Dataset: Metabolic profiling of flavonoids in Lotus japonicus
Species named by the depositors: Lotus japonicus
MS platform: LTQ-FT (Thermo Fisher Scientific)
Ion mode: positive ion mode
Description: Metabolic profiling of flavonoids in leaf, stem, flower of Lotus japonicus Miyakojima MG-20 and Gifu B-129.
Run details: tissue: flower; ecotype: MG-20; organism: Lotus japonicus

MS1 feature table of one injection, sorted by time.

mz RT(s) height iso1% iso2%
954.3943 1644 6.6e4 51 16
982.9765 1644 4.4e4 88 -
1036.3341 1644 4.4e4 - -
384.0710 1644 4.1e4 - -
751.2755 1644 3.5e4 - -
356.6037 1644 2.6e4 - -
962.2613 1644 2.4e4 - -
345.6126 1645 3.3e4 - -
612.2146 1645 2.6e4 - -
284.2080 1646 3.8e4 - -
267.2370 1646 2.9e4 - -
252.2180 1647 7.1e4 - -
367.1981 1647 5.1e4 13 -
1140.3131 1648 6.3e4 46 -
257.7407 1648 3.4e4 - -
751.1954 1648 3.1e4 59 -
923.7503 1648 2.5e4 103 -
250.2104 1649 5.4e4 - -
272.1925 1649 5.4e4 - -
408.1820 1649 3.1e4 - -
773.1809 1650 6.9e4 32 13
578.6405 1650 4.7e4 59 -
964.7479 1650 3.3e4 92 -
854.2784 1650 3.1e4 46 -
469.3561 1651 8.3e4 - -
300.2029 1651 3.0e4 - -
378.0314 1651 2.8e4 - -
611.1647 1652 1.2e5 27 -
250.2104 1652 5.9e4 - -
344.2295 1652 4.8e4 - -
261.1319 1652 4.3e4 - -
305.1584 1652 4.0e4 - -
642.2258 1652 3.4e4 40 -
376.0343 1652 3.1e4 - -
272.1925 1654 7.1e4 - -
406.2092 1654 2.9e4 - -
386.0899 1655 4.4e4 - -
381.1344 1656 6.4e4 20 -
261.1319 1656 3.6e4 - -
403.1983 1656 2.6e4 - -
305.1584 1659 3.9e4 - -
919.2797 1660 5.6e4 45 -
792.1932 1661 1.5e5 71 -
252.2180 1661 8.3e4 - -
426.5993 1661 4.5e4 - -
386.6124 1662 1.5e5 36 -
387.1117 1662 8.6e4 - -
386.6053 1662 5.4e4 - -
257.7422 1662 5.2e4 28 -
800.1797 1662 4.3e4 82 -
447.1129 1662 3.9e4 48 -
804.1768 1662 3.6e4 73 -
449.1103 1662 3.5e4 21 -
817.1841 1662 3.4e4 - -
378.0312 1662 3.0e4 - -
774.1857 1662 2.4e4 - -
264.1453 1664 8.4e4 - -
376.0341 1664 3.2e4 - -
773.1813 1665 6.1e4 - -
305.1584 1667 3.2e4 - -
537.6553 1667 2.4e4 41 -
286.1272 1667 8.0e4 - -
267.2371 1667 2.9e4 - -
579.1530 1668 8.1e4 37 -
265.1485 1668 5.6e4 - -
810.9219 1669 1.4e5 - -
398.2038 1670 2.5e4 - -
411.1644 1671 4.4e4 - -
652.3209 1671 3.3e4 - -
644.3159 1671 2.4e4 - -
371.2291 1672 1.1e5 - -
406.2089 1672 5.7e4 - -
283.1188 1672 3.0e4 - -
372.0647 1672 2.7e4 - -
546.2573 1672 2.5e4 - -
527.2835 1673 9.3e4 23 -
549.2657 1673 8.7e4 25 -
409.1852 1673 5.2e4 - -
414.6879 1673 3.4e4 39 -
252.2179 1674 6.0e4 - -
264.1420 1674 3.2e4 - -
627.1587 1677 1.0e5 27 -
902.2613 1680 7.1e4 43 -
924.2435 1680 4.7e4 43 -
295.2684 1680 5.0e4 - -
389.2186 1681 8.8e4 19 -
295.2684 1684 4.7e4 - -
616.1472 1685 3.8e4 - -
384.2244 1685 3.7e4 - -
367.1978 1685 3.2e4 - -
389.1797 1685 2.6e4 - -
250.2104 1687 4.4e4 - -
286.1272 1689 7.4e4 - -
406.1660 1690 9.9e4 16 -
1123.6860 1691 1.5e5 64 22
814.9926 1691 2.5e4 - -
411.1643 1692 9.4e4 20 -
370.1122 1692 2.5e4 - -
286.1272 1693 1.1e5 10 -
406.2089 1693 1.0e5 16 -
549.2656 1693 3.8e4 27 -
652.3209 1694 6.1e4 34 -
527.2834 1694 5.1e4 35 -
267.2370 1694 3.2e4 - -
627.1587 1694 2.5e4 33 -
816.9895 1694 2.7e4 - -
611.2689 1695 9.8e4 32 -
889.2660 1695 2.8e4 47 -
902.2616 1696 1.4e5 41 12
924.2439 1696 8.8e4 42 9
365.1569 1698 9.2e4 16 -
370.1124 1698 5.9e4 - -
383.1693 1699 4.3e4 - -
252.2179 1700 6.6e4 - -
641.1747 1700 2.8e4 - -
361.1872 1701 5.0e4 21 -
284.2079 1701 3.0e4 - -
422.1974 1706 1.2e5 16 -
505.3635 1706 4.3e4 - -
272.1924 1707 6.3e4 - -
886.2663 1708 2.4e4 47 -
633.1460 1710 9.2e4 29 6
305.5838 1710 2.5e4 24 -
250.2104 1710 5.0e4 - -
770.3062 1712 2.6e4 39 -
250.2104 1713 4.9e4 - -
284.2079 1713 3.2e4 - -
305.1583 1713 3.0e4 - -
385.0390 1713 2.4e4 - -
271.1856 1713 2.4e4 - -
867.2217 1714 1.1e5 37 14
515.1338 1715 4.0e4 51 -
534.0482 1715 2.8e4 - -
300.2029 1715 2.5e4 - -
543.0504 1716 1.0e5 24 54
547.0461 1716 3.9e4 22 -
376.0341 1716 2.8e4 19 -
759.1490 1716 2.5e4 - -
783.1156 1716 2.4e4 - -
500.1100 1717 9.7e4 45 -
263.0537 1717 7.1e4 11 -
380.0775 1717 6.4e4 33 -
635.1664 1717 4.1e4 67 -
765.1662 1717 4.0e4 44 -
381.0373 1717 2.8e4 - -
280.5586 1717 2.7e4 - -
999.2154 1717 2.4e4 51 -
535.0562 1718 8.0e4 24 -
503.1185 1718 5.5e4 22 -
620.1428 1718 4.5e4 66 -
930.9553 1719 2.4e4 - -
856.2928 1720 7.6e4 39 -
525.1010 1720 3.1e4 - -
260.0452 1720 2.7e4 - -
445.1635 1721 7.5e4 20 -
579.1741 1721 2.9e4 - -
581.1537 1722 2.8e4 - -
338.1826 1722 2.8e4 - -
343.1379 1722 2.4e4 - -
378.0311 1722 2.8e4 - -
376.0340 1722 2.7e4 - -
1019.2744 1723 5.9e4 48 -
638.1542 1723 3.9e4 52 -
518.1216 1724 4.7e4 45 -
305.1585 1724 3.2e4 - -
896.2340 1724 2.6e4 87 -
252.4104 1726 6.8e4 - -
252.4077 1726 2.7e4 - -
758.1931 1727 3.9e4 26 -
788.1837 1727 3.9e4 89 -
284.2081 1727 3.7e4 - -
784.1868 1727 3.6e4 76 -
378.0315 1727 3.0e4 - -
379.6161 1727 2.8e4 - -
470.3600 1727 2.5e4 - -
376.0345 1728 3.1e4 - -
430.5856 1728 2.4e4 - -
300.2031 1729 2.8e4 - -
439.1837 1730 2.8e4 - -
291.0877 1731 1.2e5 - -
456.2104 1731 5.3e4 - -
406.2095 1731 5.3e4 19 -
261.1320 1731 4.5e4 - -
461.1658 1731 3.9e4 17 -
411.1649 1731 3.1e4 - -
339.0940 1731 2.9e4 - -
305.1584 1732 3.5e4 - -
505.3644 1733 3.6e4 32 -
641.1759 1735 6.0e4 31 -
409.1856 1735 5.9e4 - -
677.2858 1735 5.8e4 43 -
859.2585 1735 2.6e4 36 -
404.2301 1736 7.9e4 - -
250.2105 1736 6.3e4 - -
261.1321 1736 4.4e4 - -
379.6158 1736 3.8e4 - -
328.2346 1736 2.7e4 - -
252.2181 1737 9.6e4 - -
1154.8162 1737 3.6e4 69 -
761.2370 1737 2.8e4 - -
